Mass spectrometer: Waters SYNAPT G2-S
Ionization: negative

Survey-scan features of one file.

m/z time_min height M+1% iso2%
180.912 0.63 2.2e3 - -
254.981 0.77 1.8e4 - -
232.883 0.77 4.2e3 - -
119.035 0.77 3.9e3 - -
175.024 0.77 3.6e3 - -
101.025 0.77 2.1e3 - -
238.890 0.77 2.0e3 - -
191.020 0.85 1.1e6 5 1
111.009 0.85 5.1e5 4 -
167.021 0.85 1.7e5 - -
173.009 0.85 6.6e4 7 -
129.019 0.85 5.5e4 6 -
124.991 0.85 1.3e4 - -
147.030 0.85 9.4e3 - -
194.927 0.85 3.1e3 - -
203.997 0.85 2.6e3 - -
216.034 0.85 2.2e3 - -
342.942 0.85 1.8e3 - -
216.909 0.91 4.7e4 - -
192.981 0.91 1.5e4 - -
218.905 0.91 4.2e3 - -
134.894 0.91 3.7e3 - -
280.028 0.91 2.9e3 - -
243.061 0.91 2.9e3 - -
405.028 0.99 6.5e4 14 -
310.969 0.99 3.1e4 8 6
332.951 0.99 1.7e4 10 -
435.957 0.99 1.2e4 - -
430.919 0.99 8.9e3 - -
442.982 0.99 4.8e3 - -
452.900 0.99 4.2e3 - -
363.880 0.99 3.9e3 - -
348.924 0.99 3.3e3 - -
341.899 0.99 3.3e3 - -
194.961 0.99 2.2e3 - -
427.010 1.05 1.6e4 - -
448.992 1.05 5.0e3 - -
354.933 1.05 2.5e3 - -
128.035 1.11 6.8e3 - -
387.018 1.11 6.7e3 - -
188.057 1.11 3.8e3 - -
343.028 1.11 2.7e3 - -
222.992 1.19 6.7e4 - -
189.040 1.19 1.2e4 - -
204.981 1.19 1.2e4 - -
221.066 1.19 1.1e4 - -
302.051 1.19 7.5e3 - -
342.043 1.19 6.4e3 15 -
240.051 1.19 6.1e3 - -
264.054 1.19 5.4e3 - -
180.067 1.19 3.8e3 - -
440.010 1.19 2.4e3 - -
342.941 1.19 2.3e3 - -
260.023 1.25 8.7e4 9 -
225.063 1.25 4.2e4 9 -
282.005 1.25 2.7e4 - -
147.030 1.25 1.4e4 - -
214.018 1.25 8.5e3 - -
154.062 1.25 3.0e3 - -
117.019 1.25 3.0e3 - -
315.072 1.25 2.4e3 - -
281.060 1.25 2.1e3 - -
301.055 1.25 2.1e3 - -
202.072 1.25 2.0e3 - -
127.051 1.25 1.6e3 - -
197.068 1.33 3.7e4 - -
192.981 1.33 1.9e4 - -
263.023 1.33 7.4e3 12 -
289.056 1.33 1.9e3 - -
188.986 1.39 6.8e3 - -
328.044 1.39 3.6e3 - -
232.028 1.39 3.3e3 16 -
205.035 1.39 2.8e3 - -
324.072 1.47 1.4e4 16 -
188.002 1.47 9.0e3 - -
176.980 1.47 8.1e3 - -
229.069 1.47 5.0e3 - -
280.028 1.47 4.5e3 22 -
103.040 1.47 3.7e3 - -
209.056 1.47 2.9e3 - -
202.018 1.47 2.2e3 - -
161.045 1.47 2.1e3 - -
171.027 1.47 1.6e3 - -
182.045 1.52 1.4e4 - -
180.052 1.52 9.8e3 - -
138.056 1.52 8.1e3 - -
144.066 1.52 6.3e3 - -
142.050 1.52 5.5e3 - -
319.066 1.58 3.2e4 - -
215.103 1.58 1.5e4 - -
230.049 1.58 6.6e3 - -
341.048 1.58 4.7e3 - -
163.061 1.58 2.8e3 - -
173.093 1.58 2.5e3 - -
439.020 1.58 1.7e3 - -
181.037 1.66 1.4e5 - -
383.118 1.66 2.0e4 16 -
138.031 1.66 9.0e3 - -
219.077 1.66 2.8e3 - -
405.101 1.66 2.0e3 - -
300.987 1.66 1.9e3 - -
218.997 1.72 5.1e4 8 3
283.068 1.72 1.7e4 - -
289.055 1.72 2.1e3 - -
227.997 1.80 1.6e5 7 4
165.042 1.80 1.3e5 - -
381.036 1.80 2.6e3 - -
141.019 1.80 2.2e3 - -
159.066 1.80 2.2e3 - -
301.056 1.86 1.5e4 - -
355.089 1.86 9.8e3 - -
245.114 1.86 8.1e3 - -
329.086 1.86 6.3e3 18 -
161.045 1.86 4.8e3 - -
173.082 1.86 4.5e3 - -
128.035 1.86 3.9e3 - -
191.056 1.86 3.6e3 - -
315.071 1.86 3.5e3 - -
445.098 1.86 2.9e3 - -
345.081 1.86 1.7e3 - -
175.061 1.86 1.6e3 - -
195.052 1.94 2.0e5 - -
278.070 1.94 1.8e5 - -
393.103 1.94 5.7e4 - -
377.144 1.94 4.6e4 17 -
303.072 1.94 4.4e4 - -
232.976 1.94 2.0e4 - -
137.024 1.94 1.7e4 - -
148.040 1.94 1.6e4 - -
357.081 1.94 1.5e4 19 -
249.007 1.94 9.0e3 - -
230.012 1.94 8.4e3 - -
277.002 1.94 6.7e3 - -
153.019 1.94 5.4e3 - -
291.018 1.94 4.7e3 - -
387.092 1.94 3.5e3 - -
379.064 1.94 2.8e3 - -
423.091 1.94 1.8e3 - -
216.033 1.94 1.6e3 - -
231.087 1.94 1.6e3 - -
324.072 2.00 2.3e5 - -
246.991 2.00 8.7e4 - -
343.066 2.00 3.9e4 12 -
233.012 2.00 2.3e4 12 -
167.035 2.00 2.2e4 - -
175.025 2.00 1.7e4 6 -
113.024 2.00 1.2e4 - -
160.040 2.00 1.1e4 - -
193.035 2.00 9.3e3 - -
401.108 2.00 8.6e3 - -
343.103 2.00 8.5e3 - -
365.048 2.00 6.8e3 - -
267.096 2.00 6.7e3 - -
286.038 2.00 6.4e3 - -
367.066 2.00 5.9e3 - -
145.062 2.00 5.8e3 - -
147.066 2.00 5.5e3 - -
427.124 2.00 5.0e3 - -
373.113 2.00 3.8e3 - -
292.086 2.00 3.6e3 31 -
208.064 2.00 3.4e3 - -
353.088 2.00 3.1e3 - -
389.108 2.00 3.0e3 - -
370.077 2.00 2.9e3 - -
354.083 2.00 2.9e3 - -
277.038 2.00 2.8e3 - -
313.092 2.00 2.7e3 - -
317.087 2.00 1.9e3 - -
403.122 2.00 1.9e3 - -
415.087 2.00 1.7e3 - -
443.119 2.00 1.6e3 - -
375.129 2.06 3.5e5 - -
194.046 2.06 3.2e5 - -
204.981 2.06 2.7e5 - -
361.150 2.06 1.9e5 15 -
150.056 2.06 1.0e5 - -
426.103 2.06 4.0e4 - -
125.024 2.06 3.1e4 - -
250.072 2.06 2.9e4 - -
285.145 2.06 1.7e4 - -
111.009 2.06 1.7e4 - -
227.103 2.06 1.5e4 - -
397.111 2.06 1.5e4 - -
230.996 2.06 1.4e4 - -
100.004 2.06 1.3e4 - -
363.164 2.06 1.2e4 - -
415.123 2.06 1.1e4 - -
415.160 2.06 1.1e4 - -
413.108 2.06 1.1e4 - -
259.130 2.06 1.1e4 - -
341.086 2.06 9.9e3 - -
162.022 2.06 6.6e3 - -
123.045 2.06 6.0e3 - -
165.019 2.06 3.6e3 - -
157.050 2.06 3.6e3 - -
123.009 2.06 3.4e3 - -
429.103 2.06 3.3e3 - -
399.093 2.06 3.0e3 - -
419.191 2.06 2.8e3 - -
145.050 2.06 2.2e3 - -
